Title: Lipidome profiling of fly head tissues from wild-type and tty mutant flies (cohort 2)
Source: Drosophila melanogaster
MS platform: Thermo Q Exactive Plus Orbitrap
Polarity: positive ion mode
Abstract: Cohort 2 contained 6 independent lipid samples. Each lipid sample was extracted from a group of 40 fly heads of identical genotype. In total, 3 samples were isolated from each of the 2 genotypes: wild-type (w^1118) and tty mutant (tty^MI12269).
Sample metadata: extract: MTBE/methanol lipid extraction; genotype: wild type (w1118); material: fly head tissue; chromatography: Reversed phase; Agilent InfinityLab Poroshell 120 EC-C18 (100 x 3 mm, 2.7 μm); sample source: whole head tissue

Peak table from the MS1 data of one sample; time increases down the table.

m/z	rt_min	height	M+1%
653.495	9.86	1.8e5	-
371.101	9.86	1.8e5	-
688.278	9.86	1.8e5	-
421.271	9.86	1.5e5	-
843.586	9.86	1.3e5	-
619.918	9.86	1.3e5	-
353.257	9.87	5.8e5	-
649.439	9.87	1.3e5	-
554.175	9.89	4.9e5	35
679.511	9.89	4.3e5	49
433.253	9.89	3.2e5	34
842.582	9.89	2.2e5	-
538.881	9.89	2.1e5	-
425.287	9.89	2.0e5	-
331.275	9.89	2.0e5	-
965.142	9.89	1.8e5	-
384.280	9.89	1.8e5	-
320.200	9.89	1.8e5	-
420.332	9.89	1.7e5	-
378.321	9.90	4.0e5	-
374.326	9.90	3.7e5	25
606.275	9.90	3.5e5	-
761.512	9.90	2.0e5	133
374.362	9.90	1.7e5	-
942.627	9.90	1.3e5	-
774.913	9.90	1.3e5	94
352.344	9.91	1.7e5	-
450.355	9.91	1.3e5	-
570.352	9.91	1.3e5	-
548.370	9.92	2.6e5	33
535.317	9.92	1.9e5	-
303.232	9.92	2.1e5	29
919.613	9.94	1.6e5	-
353.341	9.95	5.0e5	-
394.337	9.95	4.2e5	-
540.447	9.95	4.1e5	-
309.239	9.95	3.9e5	16
350.326	9.95	3.1e5	-
739.499	9.95	2.0e5	56
798.556	9.95	1.8e5	51
371.351	9.97	4.0e5	26
920.615	9.97	1.9e5	-
377.247	9.97	1.3e5	-
490.290	9.98	3.9e5	-
442.320	9.98	1.6e5	-
943.129	9.98	1.3e5	-
333.299	9.98	1.6e5	-
511.317	9.99	1.2e6	30
506.324	9.99	2.3e5	23
921.116	9.99	1.7e5	61
449.302	9.99	1.3e5	36
489.335	10.00	3.2e5	33
717.486	10.00	1.8e5	93
484.277	10.00	1.5e5	-
367.245	10.00	1.3e5	-
695.473	10.01	1.6e5	72
541.334	10.02	1.8e5	34
756.436	10.03	5.6e5	-
899.103	10.03	2.3e5	60
754.530	10.03	1.6e5	45
669.331	10.04	1.6e5	39
673.460	10.04	1.3e5	84
391.318	10.05	3.3e5	-
691.313	10.05	3.2e5	-
898.602	10.05	2.1e5	-
686.357	10.06	5.0e5	36
317.268	10.06	4.6e5	-
496.420	10.06	4.0e5	-
561.333	10.06	3.6e5	37
770.451	10.06	3.5e5	41
757.439	10.06	2.3e5	23
454.389	10.06	1.5e5	28
386.362	10.06	1.4e5	-
334.295	10.07	2.4e5	-
876.588	10.10	2.8e5	94
855.077	10.12	3.5e5	-
368.153	10.12	2.4e5	-
987.548	10.12	1.3e5	51
330.197	10.13	1.6e5	-
431.318	10.13	1.3e5	-
697.362	10.14	2.9e5	47
659.788	10.14	2.1e5	-
369.161	10.15	8.3e5	-
352.179	10.15	6.1e5	-
417.302	10.15	4.9e5	35
656.809	10.15	2.3e5	91
855.578	10.15	1.9e5	-
741.289	10.15	1.9e5	-
452.394	10.16	3.6e5	29
832.562	10.17	4.8e5	-
726.416	10.17	4.6e5	17
710.394	10.17	2.7e5	-
457.349	10.17	1.7e5	-
528.404	10.17	1.6e5	-
668.347	10.17	1.5e5	-
353.187	10.17	1.5e5	-
348.232	10.18	2.8e5	26
370.165	10.18	2.1e5	-
467.313	10.18	2.1e5	31
441.300	10.18	1.6e5	35
